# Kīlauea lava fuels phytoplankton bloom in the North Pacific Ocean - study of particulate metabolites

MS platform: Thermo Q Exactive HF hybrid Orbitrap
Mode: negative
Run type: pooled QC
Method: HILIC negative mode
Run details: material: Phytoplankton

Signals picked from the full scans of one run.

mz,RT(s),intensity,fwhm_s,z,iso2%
116.9275,6,5.5e7,6,-,-
61.9871,6,3.0e7,5,-,-
80.9640,6,8.7e6,5,-,-
83.0240,6,2.6e6,3,-,-
115.9197,6,1.5e6,6,-,-
68.0130,6,1.3e6,3,-,-
86.0236,6,1.1e6,4,-,-
82.0287,6,1.0e6,3,-,-
73.0283,6,8.8e5,12,-,-
87.0440,6,7.2e5,67,-,-
136.0508,6,7.1e5,3,-,-
85.0283,6,4.7e5,10,-,-
71.0126,6,4.5e5,6,-,-
72.0079,6,4.4e5,7,-,-
150.0665,6,4.1e5,3,-,-
100.0393,6,3.9e5,3,-,-
157.0513,6,3.8e5,3,-,-
82.9598,6,3.8e5,6,-,-
99.9247,7,2.2e6,5,-,-
122.0351,7,8.3e5,3,-,-
98.0237,7,7.3e5,4,-,-
96.0080,7,5.8e5,4,-,-
72.9920,7,4.9e5,4,-,-
111.0190,7,4.7e5,3,-,-
99.0189,7,4.7e5,4,-,-
134.8937,8,4.7e7,4,-,-
136.8908,8,1.7e7,4,-,-
135.9442,8,5.7e6,4,-,-
135.8939,8,5.5e6,4,-,-
96.9590,8,3.0e6,4,-,-
132.8993,8,2.4e6,4,-,-
137.9397,8,2.1e6,5,-,-
137.8909,8,1.6e6,4,-,-
180.8416,8,5.6e5,5,-,-
178.8435,8,5.5e5,4,-,-
162.8928,8,5.1e5,4,-,-
156.0117,9,7.8e6,21,1,-
283.2647,9,1.6e6,426,-,-
212.0748,10,1.3e8,35,1,4
255.2333,10,1.5e6,430,-,-
61.1147,12,4.5e5,10,-,-
60.8695,12,4.1e5,11,-,-
60.0080,13,1.6e6,133,-,-
114.9352,14,8.6e5,39,-,-
195.9054,14,5.4e5,74,-,-
60.9828,14,6.2e5,13,-,-
194.9055,16,3.4e6,74,-,-
61.9871,17,3.7e6,4,-,-
214.0799,18,4.9e5,32,-,-
272.8837,18,3.9e5,28,-,-
60.8695,19,4.9e5,4,-,-
60.9830,20,6.7e5,11,-,-
61.9871,21,3.5e6,8,-,-
60.8695,23,4.4e5,5,-,-
106.0400,25,1.1e6,4,-,-
107.0352,25,4.5e5,6,-,-
60.9831,29,6.0e5,9,-,-
61.1146,31,4.0e5,7,-,-
61.0006,36,7.1e5,62,-,-
60.8695,40,4.8e5,14,-,-
76.9689,42,1.2e6,50,-,-
60.9830,42,7.0e5,18,-,-
61.9871,43,3.4e6,6,-,-
106.0400,49,8.7e5,4,-,-
214.0802,50,4.0e5,36,-,-
61.1145,51,5.0e5,5,-,-
60.9832,57,7.3e5,15,-,-
106.0400,62,1.0e6,4,-,-
61.0170,62,4.6e5,5,-,-
83.0239,62,3.7e5,4,-,-
76.9689,67,1.3e6,136,-,-
107.0352,68,4.4e5,10,-,-
106.0400,68,1.1e6,8,-,-
61.0169,73,5.7e5,7,-,-
249.9768,75,7.2e5,103,-,-
61.9871,77,3.6e6,24,-,-
61.1147,82,4.8e5,11,-,-
60.8694,82,4.6e5,7,-,-
106.0400,83,5.6e5,12,-,-
60.9831,85,6.8e5,10,-,-
154.9466,86,5.6e5,102,-,-
172.9573,87,9.2e5,101,-,-
245.0854,90,1.2e6,5,-,-
249.1166,90,4.2e5,5,-,-
263.1325,90,3.7e5,5,-,-
61.9871,92,3.7e6,7,-,-
251.0960,93,5.6e5,5,-,-
247.1012,93,3.9e5,5,-,-
144.9639,94,1.3e6,4,-,-
277.1449,95,7.1e5,7,-,-
278.1430,96,5.0e5,5,-,-
293.1763,97,2.3e6,7,1,-
309.1713,97,9.4e5,8,1,-
333.2077,97,3.8e5,7,-,-
106.0400,99,2.7e6,4,-,-
83.0239,99,9.7e5,4,-,-
107.0352,99,7.9e5,8,-,-
199.1700,99,6.4e5,6,-,-
61.0168,99,6.1e5,6,-,-
109.0397,99,4.5e5,4,-,-
60.9665,100,3.7e5,15,-,-
60.9831,101,6.8e5,13,-,-
118.9915,102,4.1e5,4,-,-
162.9817,102,3.8e5,4,-,-
171.1384,104,1.1e6,6,1,-
186.1543,104,4.4e5,6,-,-
253.1448,104,4.1e5,6,-,-
61.9871,104,3.0e6,9,-,-
61.0169,105,4.5e5,9,-,-
172.1385,106,1.2e6,5,-,-
173.1177,106,4.2e5,6,-,-
157.1226,107,4.4e6,6,1,-
114.9352,109,8.1e5,74,-,-
177.0915,110,7.0e5,6,-,-
329.2338,110,6.8e5,9,-,-
60.9830,110,6.2e5,7,-,-
60.8694,112,3.8e5,6,-,-
143.1069,113,1.4e6,7,1,-
61.0169,116,4.3e5,13,-,-
61.9871,117,3.0e6,17,-,-
106.0400,118,7.3e5,5,-,-
60.9832,119,5.8e5,14,-,-
160.9107,119,4.6e5,7,-,-
60.8694,119,4.1e5,5,-,-
176.8428,120,5.5e5,6,-,-
158.9111,120,4.8e5,6,-,-
129.0911,121,9.0e5,6,-,-
242.1763,123,1.3e6,6,1,-
106.0400,123,4.2e5,7,-,-
207.0118,124,7.9e5,5,-,-
171.1020,124,4.5e5,19,-,-
61.9871,126,2.9e6,5,-,-
383.0964,130,8.9e5,7,1,-
60.9831,130,7.4e5,9,-,-
199.0067,131,9.9e5,6,-,-
61.0015,131,4.6e5,7,-,-
61.9871,132,2.8e6,6,-,-
93.0335,132,5.7e5,165,-,-
180.0331,133,6.0e5,5,-,-
60.8695,133,4.3e5,11,-,-
214.0800,133,3.8e5,63,-,-
91.0210,135,1.7e7,5,1,3
115.0754,135,4.5e6,5,1,-
74.9896,135,2.8e6,4,-,-
92.0205,135,8.7e5,5,-,-
93.0002,135,6.1e5,5,-,-
106.0400,136,7.9e5,5,-,-
171.0115,136,3.8e5,4,-,-
131.0704,137,9.2e5,4,-,-
237.1245,138,1.8e6,40,1,-
173.1177,138,4.8e5,4,-,-
61.0169,138,4.5e5,6,-,-
135.0443,138,4.2e5,3,-,-
101.0597,140,6.8e5,7,-,-
60.9830,140,6.4e5,5,-,-
61.9871,141,3.4e6,8,-,-
60.8695,141,4.6e5,9,-,-
61.1146,144,4.8e5,5,-,-
61.9871,146,3.8e6,20,-,-
60.9830,149,6.4e5,23,-,-
170.9963,151,4.5e5,176,-,-
60.8695,156,3.9e5,11,-,-
61.9871,168,3.0e6,10,-,-
61.0169,169,4.8e5,30,-,-
60.9831,174,6.5e5,6,-,-
61.0010,174,5.4e5,10,-,-
106.0400,176,2.3e6,5,-,-
83.0239,176,4.6e5,6,-,-
109.0397,176,4.4e5,7,-,-
61.9871,177,2.7e6,6,-,-
124.9903,177,6.5e5,3,-,-
60.9830,181,5.4e5,11,-,-
337.9066,182,6.7e6,43,-,-
339.9046,182,2.9e6,43,-,-
124.9904,183,2.9e6,11,1,5
60.8694,183,4.4e5,9,-,-
96.9590,184,1.8e6,12,-,-
207.8651,184,6.4e5,10,-,-
517.7702,184,4.6e5,9,-,-
125.8991,184,3.8e5,29,-,-
203.8687,185,3.6e6,9,1,84
426.8392,185,1.8e6,13,-,-
294.8002,185,1.4e6,8,-,-
214.8325,185,1.3e6,10,-,-
212.8345,185,1.2e6,12,-,-
123.9011,185,9.7e5,27,-,-
303.7658,185,6.8e5,9,-,-
296.7985,185,6.6e5,8,-,-
196.8665,185,5.5e5,11,-,-
301.7679,185,4.2e5,8,-,-
114.9353,186,1.1e7,12,1,44
428.8374,186,1.5e6,13,-,-
292.8022,186,1.0e6,8,-,-
194.8682,186,5.7e5,11,-,-
305.7639,186,4.8e5,7,-,-
216.8302,186,4.7e5,11,-,-
105.9349,187,4.3e5,16,-,-
75.0076,190,4.1e5,57,-,-
61.9871,193,3.1e6,15,-,-
121.0285,193,4.5e5,42,-,-
61.1146,195,4.7e5,13,-,-
60.8695,195,4.5e5,10,-,-
76.9689,197,1.0e6,17,-,-
106.0400,198,5.1e5,6,-,-
560.8766,198,4.9e5,43,-,-
114.9353,201,4.2e6,19,-,-
61.0006,203,6.5e5,82,-,-
182.0123,204,3.8e5,22,-,-
61.9871,207,3.1e6,17,-,-
60.9830,207,6.8e5,19,-,-
87.0440,210,4.2e5,280,-,-
61.1146,211,3.7e5,8,-,-
196.9102,212,5.6e5,13,-,-
106.0400,212,4.6e5,5,-,-
61.1146,216,4.3e5,13,-,-
60.9830,217,6.2e5,19,-,-
61.9871,218,2.9e6,16,-,-
61.0006,218,6.9e5,34,-,-
60.8694,224,3.9e5,13,-,-
83.0240,225,4.2e5,4,-,-
60.9833,227,5.1e5,3,-,-
61.1147,228,5.0e5,5,-,-
106.0400,230,2.0e6,8,-,-
107.0352,230,5.5e5,10,-,-
116.9275,232,2.7e6,135,-,-
61.9871,233,2.8e6,6,-,-
61.1147,235,4.4e5,24,-,-
61.9871,241,3.1e6,9,-,-
60.9831,241,5.8e5,23,-,-
61.0170,241,5.0e5,16,-,-
61.9871,252,2.8e6,9,-,-
123.9011,252,4.6e5,63,-,-
110.9747,254,1.8e6,13,-,-
61.0006,255,7.1e5,34,-,-
203.8687,255,4.2e5,20,-,-
116.9334,256,1.2e6,44,-,-
428.8373,256,4.3e5,25,-,-
426.8392,257,5.3e5,23,-,-
114.9352,258,2.7e6,43,-,-
61.9871,259,2.8e6,14,-,-
61.0170,259,4.5e5,8,-,-
106.0400,260,1.6e6,4,-,-
82.9530,260,1.1e6,12,-,-
60.9829,260,5.7e5,7,-,-
261.0966,260,4.9e5,26,-,-
83.0240,260,4.0e5,4,-,-
84.9500,263,4.0e5,10,-,-
186.0065,264,5.3e5,24,-,-
60.9830,264,6.1e5,11,-,-
60.8695,265,3.7e5,7,-,-
560.8766,267,7.8e5,8,-,-
61.1147,267,4.5e5,13,-,-
61.1146,276,4.3e5,13,-,-
60.8694,276,3.8e5,8,-,-
60.9829,277,6.7e5,7,-,-
80.9640,280,8.3e5,34,-,-
93.0335,280,5.1e5,109,-,-
134.0463,283,1.6e6,32,-,-
106.0400,283,1.3e6,4,-,-
83.0239,283,4.1e5,4,-,-
107.0353,283,4.0e5,6,-,-
60.8695,284,3.9e5,14,-,-
61.1147,285,4.0e5,11,-,-
93.0002,286,5.5e5,11,-,-
106.0400,289,4.1e5,6,-,-
61.9871,292,3.0e6,14,-,-
60.9830,293,6.1e5,11,-,-
76.9689,295,1.3e6,122,-,-
93.0335,297,4.3e5,142,-,-
106.0400,298,1.4e6,4,-,-
107.0352,298,3.8e5,6,-,-
61.0007,299,6.0e5,16,-,-
154.9466,300,8.1e5,49,-,-
61.0006,303,5.7e5,15,-,-
172.9574,304,1.2e6,125,-,-
61.0170,305,4.6e5,7,-,-
106.0400,309,5.7e5,4,-,-
126.9041,316,1.4e7,9,-,-
316.7396,316,1.5e6,9,-,-
318.7378,316,7.0e5,9,-,-
60.9830,316,6.4e5,22,-,-
61.0014,316,4.1e5,6,-,-
215.8376,317,8.0e5,14,-,-
61.1146,317,4.2e5,9,-,-
146.9651,324,6.7e5,14,-,-
61.9871,325,2.0e7,16,-,-
209.9489,326,9.6e5,8,1,15
71.0127,328,6.6e5,41,-,-
60.9832,328,5.9e5,10,-,-
60.9831,330,6.0e5,5,-,-
61.0011,335,5.7e5,13,-,-
106.0400,336,8.5e5,5,-,-
172.0068,340,3.8e5,18,-,-
111.0190,342,4.2e5,17,-,-
61.0169,344,5.5e5,11,-,-
179.0869,346,2.6e6,26,1,-
61.1146,347,3.9e5,7,-,-
61.9871,348,3.7e6,7,-,-
111.0189,352,4.5e5,13,-,-
61.1147,353,4.0e5,7,-,-
61.9871,354,3.7e6,7,-,-
106.0400,363,1.0e6,7,-,-
60.9830,365,6.2e5,19,-,-
83.0239,366,3.9e5,10,-,-
194.9055,367,1.2e6,106,-,-
61.1146,372,4.5e5,10,-,-
60.8694,372,4.1e5,5,-,-
106.0400,377,9.5e5,7,-,-
83.0240,377,4.1e5,8,-,-
61.9871,378,3.4e6,10,-,-
60.9831,381,6.2e5,14,-,-
61.0170,383,4.6e5,7,-,-
61.1147,383,3.8e5,14,-,-
94.9795,386,1.2e7,180,-,-
61.9871,386,3.1e6,10,-,-
89.0233,388,6.4e5,20,-,-
79.9562,397,3.9e5,30,-,-
61.0177,397,3.8e5,7,-,-
60.9823,398,5.3e5,6,-,-
106.0400,402,1.4e6,5,-,-
83.0239,402,5.4e5,4,-,-
61.9871,409,5.3e6,25,-,-
60.9831,413,5.7e5,14,-,-
106.0400,415,9.3e5,5,-,-
61.9871,417,3.2e6,9,-,-
60.9830,425,5.4e5,10,-,-
166.0537,426,5.2e6,519,-,-
106.0400,430,1.0e6,4,-,-
61.0170,430,4.3e5,6,-,-
61.1147,430,4.2e5,20,-,-
60.8695,430,3.8e5,16,-,-
60.9832,435,6.4e5,8,-,-
61.9871,438,3.8e6,9,-,-
106.0400,438,7.9e5,5,-,-
61.0170,440,4.5e5,5,-,-
61.0017,447,3.8e5,5,-,-
169.0977,448,6.9e5,17,-,-
116.0707,448,5.1e5,14,-,-
61.1146,451,4.5e5,8,-,-
60.8694,451,4.3e5,6,-,-
61.9871,452,3.1e6,4,-,-
116.0706,452,3.8e5,5,-,-
162.0415,453,6.3e5,11,-,-
61.0170,453,3.9e5,11,-,-
60.0080,455,1.5e6,178,1,-
61.9871,457,3.1e6,4,-,-
61.0006,457,7.3e5,43,-,-
124.9904,459,1.4e7,34,1,20
79.9562,459,5.5e5,33,-,-
93.0335,460,4.7e5,84,-,-
61.9871,461,3.6e6,12,-,-
60.9919,462,4.5e8,581,-,-
128.0344,462,2.2e6,11,-,-
61.9952,466,6.5e6,584,-,-
116.9275,466,2.0e6,21,-,-
76.9689,466,1.6e6,141,-,-
62.9961,468,4.9e6,583,-,-
61.9960,472,6.1e5,575,-,-
95.9791,472,5.1e5,231,-,-
139.0157,473,1.0e6,9,-,-
60.9832,473,6.7e5,18,-,-
60.8694,473,4.9e5,4,-,-
76.9689,477,1.5e6,47,-,-
61.0169,477,5.2e5,12,-,-
123.9011,478,4.6e5,107,-,-
248.9735,480,5.2e7,390,1,-
61.9871,480,5.4e6,12,-,-
60.9831,482,6.7e5,19,-,-
60.8696,482,4.0e5,14,-,-
106.0400,484,5.3e5,8,-,-
61.1147,488,4.0e5,11,-,-
106.0400,493,5.1e5,5,-,-
154.9466,494,1.6e6,48,-,-
116.9275,495,1.7e6,27,-,-
61.9871,497,3.2e6,11,-,-
106.0400,498,7.1e5,5,-,-
170.9963,500,7.3e5,155,-,-
172.9574,501,2.4e6,48,-,-
150.0414,503,3.7e6,10,1,-
133.0147,504,4.7e5,11,-,-
78.9177,505,6.4e5,4,-,-
61.1146,512,3.8e5,10,-,-
303.6816,514,1.6e6,52,-,-
61.0170,515,4.4e5,14,-,-
61.1145,515,3.8e5,5,-,-
106.0400,516,1.2e6,3,-,-
305.6797,516,9.1e5,52,-,-
167.8509,517,7.3e5,24,-,-
60.9830,517,6.4e5,15,-,-
299.6856,517,4.6e5,51,-,-
184.8225,518,1.5e6,50,-,-
169.8490,518,1.1e6,24,-,-
61.0007,518,7.0e5,67,-,-
182.8245,519,3.1e6,50,-,-
392.8200,519,1.3e6,19,-,-
390.8220,519,8.8e5,26,-,-
332.8599,522,3.9e5,55,-,-
158.8444,526,1.0e6,37,-,-
375.6057,526,4.8e5,4,-,-
60.9831,527,6.1e5,11,-,-
